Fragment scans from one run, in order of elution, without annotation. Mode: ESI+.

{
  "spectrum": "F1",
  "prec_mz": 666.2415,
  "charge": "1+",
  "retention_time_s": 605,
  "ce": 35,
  "peakList": [[288.2185,7.3],[306.2734,14.3],[324.2637,20.2],[337.1022,8.5],[342.0140,10.7],[468.2116,9.9],[486.2113,67.0],[498.5295,7.7],[552.9844,11.0],[568.9857,14.4],[584.4797,26.6],[625.2361,100.0],[641.2001,17.0],[648.1585,7.3]]
}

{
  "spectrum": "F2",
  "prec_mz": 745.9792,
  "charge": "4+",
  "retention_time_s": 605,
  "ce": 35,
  "peakList": [[624.4575,29.1],[665.1741,60.2],[705.4949,83.7],[1248.2565,21.0],[1328.7073,20.0],[1852.5988,51.1],[1867.0358,45.5],[1928.1541,17.6],[1969.0583,15.1],[1973.0128,36.1],[1981.3582,22.9],[1984.1788,100.0],[1985.7341,22.5],[1991.6447,47.3]]
}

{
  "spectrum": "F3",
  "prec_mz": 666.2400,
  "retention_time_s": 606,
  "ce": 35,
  "peakList": [[306.1763,8.7],[324.1914,22.7],[342.1139,34.9],[463.0002,7.1],[468.2324,22.8],[486.1974,100.0],[498.1415,7.0],[504.2018,15.4],[539.6714,12.2],[544.2206,12.6],[584.6334,52.3],[620.1604,6.2],[625.2914,53.7],[648.2552,18.4]]
}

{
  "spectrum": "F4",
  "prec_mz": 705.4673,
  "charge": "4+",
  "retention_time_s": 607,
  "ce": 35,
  "peakList": [[624.5989,20.7],[665.1575,41.9],[1891.3876,15.4],[1926.1272,100.0],[1941.1696,56.0],[1950.2625,38.5],[1956.8463,24.5],[1963.2562,73.9],[1968.0409,26.1],[1974.1868,20.9],[1981.9207,63.1],[1989.3074,24.0],[1993.2633,41.9],[1999.3119,18.2]]
}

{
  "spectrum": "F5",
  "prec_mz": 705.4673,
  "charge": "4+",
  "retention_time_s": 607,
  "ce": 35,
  "peakList": [[624.3784,15.8],[665.2649,29.7],[1085.4407,6.4],[1166.8512,9.5],[1247.7113,9.1],[1898.6561,9.1],[1924.2957,11.3],[1938.8596,5.5],[1965.5951,40.6],[1972.8558,35.0],[1975.2997,34.7],[1989.1285,15.3],[1996.1124,100.0],[1997.1160,5.8]]
}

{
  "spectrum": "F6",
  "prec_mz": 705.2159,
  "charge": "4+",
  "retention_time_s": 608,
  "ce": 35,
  "peakList": [[579.6426,14.2],[583.9370,30.3],[620.1415,11.7],[624.6166,58.1],[665.0511,100.0],[832.4058,13.6],[1085.7491,24.6],[1166.5775,20.8],[1167.2762,11.7],[1247.7190,21.6],[1248.4637,15.2],[1917.9855,32.0],[1947.6594,33.7],[1969.8961,84.4]]
}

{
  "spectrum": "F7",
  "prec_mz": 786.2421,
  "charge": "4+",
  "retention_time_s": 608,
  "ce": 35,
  "peakList": [[665.2521,50.4],[705.5322,100.0],[746.3376,93.4],[1328.7245,40.2],[1329.4882,43.0],[1409.7159,31.9],[1410.5314,36.9],[1836.2546,32.1],[1877.2291,29.1],[1917.6185,38.7],[1942.3171,42.5],[1984.6722,41.3],[1991.3586,77.1],[1993.6539,74.0]]
}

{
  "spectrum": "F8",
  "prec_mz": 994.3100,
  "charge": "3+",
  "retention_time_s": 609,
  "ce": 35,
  "peakList": [[1247.6029,16.2],[1328.5300,13.3],[1409.6884,28.2],[1934.8969,15.3],[1936.5126,13.0],[1958.2981,100.0],[1959.0255,45.8],[1960.6086,56.2],[1971.1747,7.1],[1973.7084,27.7],[1976.8334,10.2],[1985.0208,67.4],[1989.9882,7.2],[1992.5450,6.8]]
}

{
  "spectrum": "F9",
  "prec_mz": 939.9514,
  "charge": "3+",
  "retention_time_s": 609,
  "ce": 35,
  "peakList": [[885.9631,13.5],[923.4665,11.8],[1166.5193,40.2],[1247.3705,48.3],[1248.0212,12.8],[1328.3959,100.0],[1329.1122,35.7],[1941.5042,12.4],[1951.9215,59.7],[1952.9403,42.9],[1957.8337,20.7],[1967.9838,17.6],[1971.8236,19.5],[1992.0222,23.7]]
}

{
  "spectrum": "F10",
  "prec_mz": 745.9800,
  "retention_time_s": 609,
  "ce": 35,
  "peakList": [[255.0544,5.6],[336.2913,5.4],[417.0555,3.2],[507.4281,3.3],[543.3553,7.5],[579.4336,14.2],[584.2357,10.2],[624.4709,21.8],[660.4841,8.6],[664.9890,70.7],[670.0272,6.1],[701.0434,6.8],[705.5557,100.0],[706.6948,3.7]]
}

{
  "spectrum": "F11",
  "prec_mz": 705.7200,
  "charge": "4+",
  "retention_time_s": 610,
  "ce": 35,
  "peakList": [[584.1081,30.8],[624.7424,49.4],[665.0795,82.7],[1005.1272,9.5],[1085.5439,18.2],[1167.4093,26.9],[1247.5422,19.7],[1904.0930,14.3],[1941.5588,16.5],[1950.3915,13.1],[1975.1459,100.0],[1978.8090,34.4],[1986.1442,31.7],[1988.7889,11.0]]
}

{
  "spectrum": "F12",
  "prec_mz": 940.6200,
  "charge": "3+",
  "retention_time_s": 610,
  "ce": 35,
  "peakList": [[886.3358,9.7],[1166.4276,15.7],[1247.5940,37.4],[1248.4572,10.8],[1328.6793,100.0],[1329.5342,18.0],[1930.7830,14.4],[1945.5818,17.4],[1955.2483,21.1],[1977.6467,10.8],[1982.4154,70.2],[1989.3285,9.7],[1991.6516,9.5],[1996.7760,11.6]]
}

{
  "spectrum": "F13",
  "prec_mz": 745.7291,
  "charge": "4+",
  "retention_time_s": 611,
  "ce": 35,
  "peakList": [[624.4691,18.3],[660.4362,9.0],[664.6772,8.5],[665.2853,43.3],[705.5808,100.0],[993.6644,10.8],[1166.5648,9.3],[1247.7626,12.9],[1248.4857,13.7],[1329.2540,18.2],[1935.0787,11.4],[1969.4520,45.5],[1985.8976,8.6],[1988.0719,17.0]]
}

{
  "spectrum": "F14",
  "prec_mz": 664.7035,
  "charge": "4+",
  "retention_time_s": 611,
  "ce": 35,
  "peakList": [[543.4294,28.5],[579.4299,14.0],[583.9254,57.5],[624.5153,100.0],[912.4955,9.0],[1004.6005,12.5],[1085.5828,22.3],[1166.7246,15.5],[1894.1744,12.0],[1938.4305,9.9],[1951.4525,15.1],[1954.1581,17.2],[1979.1741,9.4],[1986.9247,10.1]]
}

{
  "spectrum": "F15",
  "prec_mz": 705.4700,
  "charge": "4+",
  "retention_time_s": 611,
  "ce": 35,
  "peakList": [[583.9291,47.5],[624.4703,51.5],[665.0081,100.0],[832.0010,11.4],[1005.1143,10.7],[1085.6123,16.8],[1166.3796,10.6],[1167.0570,20.9],[1247.6498,20.2],[1898.8024,9.7],[1911.8308,8.6],[1956.1746,8.5],[1957.3907,81.8],[1983.0223,21.7]]
}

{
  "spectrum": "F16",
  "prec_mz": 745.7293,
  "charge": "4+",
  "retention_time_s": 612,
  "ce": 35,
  "peakList": [[624.3597,19.8],[665.0556,38.3],[705.6313,91.2],[886.3174,11.1],[940.2718,10.8],[1085.7458,9.1],[1166.5701,16.0],[1247.6471,24.3],[1328.6168,18.2],[1896.6682,28.5],[1959.0964,100.0],[1961.7893,15.9],[1983.3788,12.2],[1988.1033,21.0]]
}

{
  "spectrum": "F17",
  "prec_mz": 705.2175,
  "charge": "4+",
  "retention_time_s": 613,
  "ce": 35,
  "peakList": [[584.0784,19.0],[624.3408,30.1],[624.9729,30.2],[665.1550,100.0],[832.3910,9.6],[1004.9789,9.9],[1166.6190,26.0],[1167.3997,9.1],[1247.6906,16.1],[1248.4711,13.1],[1975.3568,13.9],[1979.1503,11.2],[1982.5428,15.8],[1999.9589,11.4]]
}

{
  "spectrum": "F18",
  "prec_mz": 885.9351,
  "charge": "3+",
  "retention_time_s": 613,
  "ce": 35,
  "peakList": [[831.9233,9.4],[1004.6308,8.3],[1085.3535,17.3],[1166.2672,27.1],[1166.9384,19.0],[1247.5299,100.0],[1890.8635,10.6],[1921.6053,14.1],[1940.2780,30.7],[1959.0992,8.5],[1971.9725,18.2],[1977.0612,13.2],[1998.9476,23.0],[1999.9030,17.5]]
}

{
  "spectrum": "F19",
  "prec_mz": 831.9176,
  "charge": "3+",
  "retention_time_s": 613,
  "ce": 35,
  "peakList": [[750.4238,12.5],[778.0621,11.5],[790.9969,15.5],[923.6877,10.4],[1004.4782,25.1],[1076.6628,9.7],[1085.5181,45.3],[1166.3997,100.0],[1167.0547,37.9],[1894.5988,8.1],[1928.7848,10.0],[1942.3878,17.6],[1983.1432,9.6],[1994.3207,8.8]]
}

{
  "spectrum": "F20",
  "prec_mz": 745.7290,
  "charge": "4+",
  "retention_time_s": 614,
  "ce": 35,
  "peakList": [[579.6182,19.4],[624.5439,32.7],[664.9660,52.1],[705.6794,100.0],[1085.5294,19.0],[1869.4446,33.2],[1881.6438,45.5],[1937.0458,75.8],[1954.5682,42.1],[1962.5870,34.6],[1974.6925,59.5],[1977.3049,22.5],[1988.5089,39.8],[1996.2794,58.6]]
}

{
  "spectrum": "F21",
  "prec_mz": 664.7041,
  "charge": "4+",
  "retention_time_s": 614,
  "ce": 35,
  "peakList": [[543.5958,34.1],[584.0096,84.5],[624.5585,100.0],[831.7993,14.0],[993.5782,13.6],[1004.3615,13.9],[1085.5795,32.3],[1086.4550,13.5],[1166.7285,17.1],[1946.5911,21.3],[1978.2869,17.4],[1983.1570,18.1],[1986.4567,69.1],[1999.5004,28.4]]
}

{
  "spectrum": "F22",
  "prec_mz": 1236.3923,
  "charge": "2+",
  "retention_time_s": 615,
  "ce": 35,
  "peakList": [[660.3411,28.3],[669.2471,34.9],[741.3815,29.0],[750.2560,36.3],[822.2422,31.3],[831.3588,47.9],[903.3688,34.9],[912.2872,42.6],[984.3076,26.1],[993.3414,61.6],[1065.4952,24.5],[1074.3652,100.0],[1155.3772,89.7],[1960.3997,65.0]]
}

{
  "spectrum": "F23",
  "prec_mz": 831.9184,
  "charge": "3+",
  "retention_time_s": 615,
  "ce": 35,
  "peakList": [[778.1045,8.4],[792.0501,4.7],[923.5137,7.5],[995.8264,3.9],[1004.5796,13.9],[1076.6680,4.6],[1085.5374,41.0],[1086.4600,4.0],[1166.6633,100.0],[1167.5269,7.4],[1845.6266,3.4],[1914.4734,4.3],[1980.8346,11.2],[1994.5201,6.2]]
}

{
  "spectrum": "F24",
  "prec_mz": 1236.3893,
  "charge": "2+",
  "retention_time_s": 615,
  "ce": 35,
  "peakList": [[660.3121,16.1],[669.4954,33.4],[741.4017,21.3],[750.2791,23.7],[750.9951,18.8],[822.5538,39.5],[831.4930,43.5],[903.7186,31.4],[912.4941,56.2],[984.4076,38.5],[993.5443,57.6],[1065.6687,26.5],[1074.5017,66.2],[1155.6951,100.0]]
}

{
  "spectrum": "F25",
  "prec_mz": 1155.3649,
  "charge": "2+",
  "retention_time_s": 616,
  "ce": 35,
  "peakList": [[660.2860,20.7],[669.3582,20.8],[741.2741,15.6],[750.3370,42.2],[822.2562,16.9],[831.3052,50.7],[903.5005,16.6],[912.2639,45.4],[993.4927,75.8],[1074.2832,70.6],[1074.9572,33.9],[1499.3444,13.7],[1968.7888,100.0],[1984.8464,28.9]]
}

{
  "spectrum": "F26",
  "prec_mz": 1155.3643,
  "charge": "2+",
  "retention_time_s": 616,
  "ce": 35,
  "peakList": [[498.3922,21.1],[579.3130,18.6],[660.3238,14.8],[669.2537,22.5],[741.3201,19.6],[750.3026,38.4],[822.3169,22.3],[831.3940,49.6],[851.3552,13.0],[903.3964,25.1],[912.3033,49.0],[993.4780,64.1],[1065.4489,14.9],[1074.4899,100.0]]
}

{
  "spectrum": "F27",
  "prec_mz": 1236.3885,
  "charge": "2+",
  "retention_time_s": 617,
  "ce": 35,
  "peakList": [[669.2894,36.5],[741.4007,35.4],[750.2106,42.0],[822.3164,32.9],[831.3141,49.7],[903.3285,32.2],[912.3131,48.2],[993.4441,72.6],[1074.5162,80.1],[1146.4746,40.0],[1155.3917,100.0],[1934.3967,46.6],[1961.5514,47.0],[1985.3427,44.5]]
}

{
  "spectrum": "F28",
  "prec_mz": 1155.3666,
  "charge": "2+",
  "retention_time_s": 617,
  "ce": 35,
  "peakList": [[669.2858,57.9],[741.1899,41.2],[750.3867,74.3],[822.3834,32.3],[831.3358,31.2],[903.3394,36.2],[912.2606,99.6],[993.3247,95.9],[1074.2803,100.0],[1939.9006,39.5],[1967.6057,71.7],[1977.9235,81.8],[1993.7421,44.2],[1998.4442,70.4]]
}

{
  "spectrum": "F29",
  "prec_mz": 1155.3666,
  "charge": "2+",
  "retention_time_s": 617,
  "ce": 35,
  "peakList": [[660.4719,22.3],[669.5060,38.8],[741.4911,28.9],[750.4755,48.2],[822.4663,37.1],[831.4374,52.2],[903.5122,33.3],[912.3011,39.8],[912.9591,36.5],[984.5415,22.0],[993.6907,97.0],[1074.5925,100.0],[1898.1913,27.4],[1998.7966,25.7]]
}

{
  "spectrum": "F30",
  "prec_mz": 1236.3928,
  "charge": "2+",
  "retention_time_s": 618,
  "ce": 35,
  "peakList": [[660.2721,26.6],[669.3230,23.4],[741.3978,33.6],[750.3378,28.6],[831.3623,52.8],[903.4500,32.5],[912.3690,38.7],[984.4779,23.7],[993.3253,58.3],[1074.4015,80.6],[1155.3326,100.0],[1941.5520,22.9],[1974.8303,29.0],[1986.1844,27.7]]
}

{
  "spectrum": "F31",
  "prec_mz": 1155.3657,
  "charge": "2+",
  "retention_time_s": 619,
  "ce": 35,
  "peakList": [[669.2120,19.7],[741.2795,17.2],[750.3400,36.7],[822.2046,17.9],[831.2871,42.0],[903.3391,24.9],[912.2852,40.1],[984.4536,17.2],[993.3182,50.5],[1074.5200,100.0],[1337.3545,14.9],[1976.6212,28.2],[1983.5984,23.7],[1998.6385,18.8]]
}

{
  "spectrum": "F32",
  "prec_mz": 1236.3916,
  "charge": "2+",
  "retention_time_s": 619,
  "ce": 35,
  "peakList": [[660.2428,25.4],[669.2937,23.7],[750.3110,30.7],[822.3716,37.1],[831.4651,37.7],[903.2875,24.9],[912.3254,36.0],[984.2905,28.7],[993.4838,52.6],[1065.4338,26.1],[1074.3134,60.4],[1146.4832,23.1],[1155.4663,100.0],[1997.9071,42.8]]
}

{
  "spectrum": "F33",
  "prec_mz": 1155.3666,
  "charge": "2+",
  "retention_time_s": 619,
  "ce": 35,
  "peakList": [[579.2697,20.8],[660.3062,27.0],[669.2485,23.9],[741.2704,31.9],[750.2886,51.6],[822.3087,24.5],[831.3541,45.5],[912.3033,54.3],[984.4397,19.1],[993.3721,63.9],[1074.3488,100.0],[1975.2521,75.2],[1979.0680,25.1],[1987.6023,43.5]]
}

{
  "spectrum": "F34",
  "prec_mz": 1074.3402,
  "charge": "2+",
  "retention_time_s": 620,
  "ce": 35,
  "peakList": [[579.3484,21.1],[588.3262,22.5],[660.2718,18.6],[669.4630,33.8],[741.3870,20.0],[750.4580,49.6],[822.2859,19.2],[831.3986,51.6],[903.4426,18.3],[912.4836,76.5],[993.4749,100.0],[1337.2946,17.7],[1991.8434,32.0],[1992.4681,48.8]]
}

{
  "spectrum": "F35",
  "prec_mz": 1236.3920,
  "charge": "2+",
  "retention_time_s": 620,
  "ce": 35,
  "peakList": [[669.3210,9.7],[741.3022,11.8],[822.2711,10.4],[831.3439,13.7],[903.3740,13.8],[912.3917,15.0],[984.3411,10.6],[993.3986,21.5],[1074.3832,20.2],[1146.3608,11.1],[1155.4268,30.7],[1962.2576,10.3],[1997.3483,12.9],[1998.9249,100.0]]
}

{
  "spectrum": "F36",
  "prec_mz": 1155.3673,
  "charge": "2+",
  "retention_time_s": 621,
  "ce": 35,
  "peakList": [[588.4191,19.8],[669.1793,40.0],[741.3932,26.2],[750.2521,40.5],[822.3505,21.6],[831.4177,29.7],[903.3428,23.4],[912.3925,60.3],[993.3265,63.2],[1065.3698,20.9],[1074.3442,100.0],[1877.6691,32.1],[1912.7137,42.4],[1966.9254,21.8]]
}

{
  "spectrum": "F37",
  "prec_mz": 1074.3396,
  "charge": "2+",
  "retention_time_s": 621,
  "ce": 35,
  "peakList": [[498.2067,20.9],[507.1536,19.4],[588.2708,24.4],[660.3077,30.0],[669.3102,37.6],[741.3256,26.8],[750.2947,51.0],[822.3011,26.0],[831.3588,51.3],[851.1948,18.5],[903.2961,16.6],[912.3972,61.8],[993.3524,93.3],[1984.8199,100.0]]
}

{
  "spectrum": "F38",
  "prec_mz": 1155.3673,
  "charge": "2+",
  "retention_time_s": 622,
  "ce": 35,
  "peakList": [[588.4824,12.9],[660.1942,17.5],[669.4889,28.4],[741.5347,32.5],[750.5024,41.7],[822.4441,31.1],[831.5587,54.4],[903.7205,32.0],[912.5593,62.2],[993.6246,67.5],[1065.6975,17.8],[1074.6362,100.0],[1944.0007,29.3],[1995.0653,15.8]]
}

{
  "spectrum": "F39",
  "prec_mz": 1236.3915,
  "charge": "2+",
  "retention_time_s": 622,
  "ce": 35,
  "peakList": [[741.3812,37.4],[750.2970,27.0],[822.3138,24.4],[903.3806,34.9],[912.3948,61.2],[984.3721,52.9],[993.4490,70.2],[1065.4192,36.8],[1074.4125,83.2],[1146.4946,47.5],[1155.3959,100.0],[1936.9005,38.3],[1995.5931,39.6],[1998.1019,24.4]]
}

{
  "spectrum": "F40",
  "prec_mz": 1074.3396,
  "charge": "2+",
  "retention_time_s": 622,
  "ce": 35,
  "peakList": [[498.3027,12.1],[579.1923,18.1],[588.2534,21.1],[660.2232,18.0],[669.3907,29.7],[741.2980,25.1],[750.2905,29.9],[822.3213,19.4],[831.5088,47.5],[903.3145,11.8],[912.5345,57.8],[993.5144,100.0],[1980.1239,40.2],[1997.8015,26.2]]
}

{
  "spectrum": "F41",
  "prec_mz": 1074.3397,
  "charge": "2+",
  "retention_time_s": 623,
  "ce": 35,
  "peakList": [[498.1755,12.6],[579.3324,19.7],[588.3127,19.9],[660.4751,20.4],[669.3417,31.5],[741.3501,25.3],[750.3184,32.1],[822.2712,21.1],[831.3788,55.6],[903.4169,19.4],[912.2876,43.8],[984.5732,13.2],[993.4623,100.0],[1997.2366,13.5]]
}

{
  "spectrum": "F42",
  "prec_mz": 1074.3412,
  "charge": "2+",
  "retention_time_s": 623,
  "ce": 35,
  "peakList": [[588.2788,22.7],[660.3064,24.8],[669.2416,41.4],[741.3052,41.3],[750.3546,67.2],[831.2611,67.4],[912.3270,86.3],[993.3091,100.0],[1914.9270,25.7],[1956.0963,29.9],[1972.6008,97.0],[1976.4139,41.5],[1992.7743,23.8],[1999.7772,29.4]]
}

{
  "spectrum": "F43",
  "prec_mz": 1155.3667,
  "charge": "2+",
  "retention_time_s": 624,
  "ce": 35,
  "peakList": [[669.4901,51.3],[750.5012,40.3],[831.3405,43.8],[832.0297,27.7],[912.5936,83.7],[993.5737,79.8],[1065.7891,27.0],[1074.6698,100.0],[1075.4824,25.9],[1926.8303,24.6],[1940.2083,38.6],[1945.7458,28.2],[1990.6766,23.9],[1992.1644,38.4]]
}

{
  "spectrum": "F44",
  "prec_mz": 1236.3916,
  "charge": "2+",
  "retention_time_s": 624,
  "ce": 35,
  "peakList": [[579.3833,19.5],[660.4578,20.6],[741.5190,25.6],[750.5436,31.2],[822.5408,29.4],[831.8422,17.1],[903.3480,18.1],[904.0439,19.3],[912.5186,45.5],[984.4956,26.5],[993.5522,68.8],[1074.2458,30.5],[1075.0181,34.4],[1155.6520,100.0]]
}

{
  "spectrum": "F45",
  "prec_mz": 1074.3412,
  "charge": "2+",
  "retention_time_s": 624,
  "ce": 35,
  "peakList": [[579.5308,18.7],[588.4449,19.1],[661.0128,16.0],[669.9494,24.7],[750.5646,46.3],[822.6149,19.8],[831.6914,42.9],[903.6500,22.5],[912.5793,43.4],[913.4078,20.8],[993.7432,100.0],[994.5621,19.2],[1918.2709,41.0],[1981.5270,20.8]]
}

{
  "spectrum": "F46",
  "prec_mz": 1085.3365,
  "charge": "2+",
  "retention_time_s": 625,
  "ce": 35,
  "peakList": [[671.3197,3.8],[833.4482,9.1],[842.3560,9.7],[851.4385,4.6],[914.3245,14.4],[923.5165,36.2],[995.4813,18.3],[1004.5433,100.0],[1175.4529,4.2],[1319.4230,3.7],[1337.3866,4.1],[1499.5906,5.2],[1661.5070,3.9],[1954.5299,4.8]]
}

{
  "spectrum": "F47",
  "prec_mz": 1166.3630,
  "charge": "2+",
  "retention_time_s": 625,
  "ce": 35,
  "peakList": [[671.3106,4.2],[833.4122,6.1],[914.4310,4.1],[923.3434,6.8],[923.9978,6.5],[995.5514,19.3],[1004.6637,47.2],[1076.6287,15.8],[1085.6357,100.0],[1086.4705,6.6],[1661.6859,3.5],[1987.0394,4.9],[1987.9421,4.1],[1993.6962,3.9]]
}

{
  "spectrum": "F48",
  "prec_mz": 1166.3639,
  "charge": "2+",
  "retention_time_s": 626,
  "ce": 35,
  "peakList": [[509.2433,3.5],[671.3593,3.8],[833.3485,5.0],[914.4163,5.6],[923.3546,8.6],[995.4468,16.9],[1004.5289,38.0],[1076.4805,15.4],[1085.5308,100.0],[1481.5449,3.9],[1499.5107,5.2],[1661.5389,4.4],[1823.4989,3.5],[1983.0963,5.2]]
}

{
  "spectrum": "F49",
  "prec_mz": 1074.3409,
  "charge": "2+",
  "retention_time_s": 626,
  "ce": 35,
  "peakList": [[498.1961,26.5],[669.2037,35.3],[741.3663,32.2],[750.3635,38.3],[822.3398,31.9],[831.2679,46.9],[903.4221,26.7],[912.3989,74.1],[984.2771,21.5],[993.3293,99.3],[1948.8953,100.0],[1955.8866,26.0],[1976.2175,30.4],[1982.4994,20.5]]
}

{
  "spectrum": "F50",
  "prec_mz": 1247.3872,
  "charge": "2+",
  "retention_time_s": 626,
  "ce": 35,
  "peakList": [[671.3510,3.1],[833.4034,3.2],[914.6647,3.6],[995.5383,10.0],[1004.5701,10.8],[1076.5955,13.4],[1085.6338,42.4],[1157.6047,17.2],[1166.6702,100.0],[1217.5393,3.4],[1218.2831,3.5],[1643.5305,3.1],[1901.2618,3.6]]
}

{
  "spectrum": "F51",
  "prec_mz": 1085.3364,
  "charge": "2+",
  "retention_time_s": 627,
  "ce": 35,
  "peakList": [[833.4253,10.4],[842.5815,10.5],[914.4182,11.9],[923.4050,33.0],[924.0604,7.8],[995.5229,18.9],[1004.4229,100.0],[1005.0428,24.7],[1157.4880,4.5],[1499.5011,5.8],[1661.5936,5.0],[1832.5641,4.5],[1971.7097,6.2],[1996.0448,5.8]]
}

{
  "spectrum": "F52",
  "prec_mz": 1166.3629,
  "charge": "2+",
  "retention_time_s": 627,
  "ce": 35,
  "peakList": [[671.2972,3.7],[833.3574,5.6],[914.5647,5.8],[923.3727,7.7],[924.0704,3.0],[995.3420,11.0],[996.0811,8.2],[1004.3995,22.0],[1005.0776,17.2],[1076.6162,12.9],[1085.6782,100.0],[1661.5187,3.5]]
}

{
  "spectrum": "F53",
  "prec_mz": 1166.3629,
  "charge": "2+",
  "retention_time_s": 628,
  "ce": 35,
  "peakList": [[671.3566,4.4],[833.3894,5.0],[914.4364,5.0],[923.3417,8.8],[995.4253,15.2],[1004.6179,40.9],[1076.6470,14.7],[1085.5049,100.0],[1136.6094,7.2],[1337.3695,4.0],[1481.4290,4.3],[1499.5411,3.6],[1661.6224,5.8],[1823.5573,3.5]]
}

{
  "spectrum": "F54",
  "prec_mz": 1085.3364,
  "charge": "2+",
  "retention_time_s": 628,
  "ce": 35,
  "peakList": [[833.4900,7.1],[842.3387,5.4],[914.6304,11.2],[923.6160,33.9],[995.5834,15.6],[1004.7008,100.0],[1175.4216,3.0],[1661.5763,3.2]]
}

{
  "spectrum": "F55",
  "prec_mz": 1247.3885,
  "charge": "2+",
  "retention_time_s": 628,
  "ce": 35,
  "peakList": [[923.5237,3.0],[995.6838,10.9],[1004.6547,15.9],[1076.6526,13.6],[1085.6692,45.9],[1157.4296,8.7],[1158.2004,6.6],[1166.6958,100.0],[1218.2251,5.7],[1979.7825,7.6]]
}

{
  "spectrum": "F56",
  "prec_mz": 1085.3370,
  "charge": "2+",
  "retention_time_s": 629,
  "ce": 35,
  "peakList": [[833.4188,7.3],[842.4890,7.2],[914.5262,11.0],[923.5415,37.2],[995.5546,18.2],[1004.5444,100.0],[1055.5808,4.1],[1175.4205,3.8],[1319.4703,3.2],[1337.5184,3.4],[1499.4833,3.5],[1661.4762,4.8],[1982.1749,5.1]]
}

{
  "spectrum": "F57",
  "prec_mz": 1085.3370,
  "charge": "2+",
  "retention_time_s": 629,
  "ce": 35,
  "peakList": [[671.4210,3.0],[833.4325,6.2],[842.3137,4.9],[843.0580,3.5],[914.5968,13.9],[923.4125,21.8],[924.0829,16.9],[995.5936,16.7],[1004.6165,100.0],[1005.4919,6.2],[1337.4969,3.3],[1499.5992,3.4],[1661.5614,3.5]]
}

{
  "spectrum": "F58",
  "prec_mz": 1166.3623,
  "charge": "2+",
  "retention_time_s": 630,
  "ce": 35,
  "peakList": [[671.2709,3.5],[833.4098,4.4],[914.4008,5.8],[923.4265,12.4],[995.4551,17.0],[1004.5747,37.6],[1076.5542,11.3],[1085.5275,100.0],[1136.7722,6.5],[1481.4918,3.7],[1661.7052,3.5],[1823.5878,4.0],[1992.6669,3.3],[1994.0745,30.0]]
}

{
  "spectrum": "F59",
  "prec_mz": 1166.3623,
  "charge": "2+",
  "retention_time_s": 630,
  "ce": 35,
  "peakList": [[833.4066,4.0],[914.4032,3.5],[923.5706,10.5],[995.5768,14.1],[1004.6360,37.7],[1076.6675,9.9],[1085.6520,100.0],[1136.6979,4.3],[1481.5017,3.0],[1661.5938,3.3],[1932.9611,4.0],[1983.1608,13.5],[1987.9509,6.0]]
}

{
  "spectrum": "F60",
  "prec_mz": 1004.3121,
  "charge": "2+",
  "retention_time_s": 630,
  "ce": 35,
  "peakList": [[671.2405,4.4],[752.4928,5.1],[761.2996,4.7],[833.4487,15.6],[842.4764,33.4],[914.4358,13.0],[915.0411,3.7],[923.5068,100.0],[1157.4567,4.0],[1337.4658,5.2],[1499.5197,4.4],[1926.3605,8.8],[1974.4569,5.3],[1993.4265,10.6]]
}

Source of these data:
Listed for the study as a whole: food metagenome, blank sample
Instrument: LTQ-FT (Thermo Fisher Scientific)
Sample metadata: food: Bread; organism: food metagenome
Study: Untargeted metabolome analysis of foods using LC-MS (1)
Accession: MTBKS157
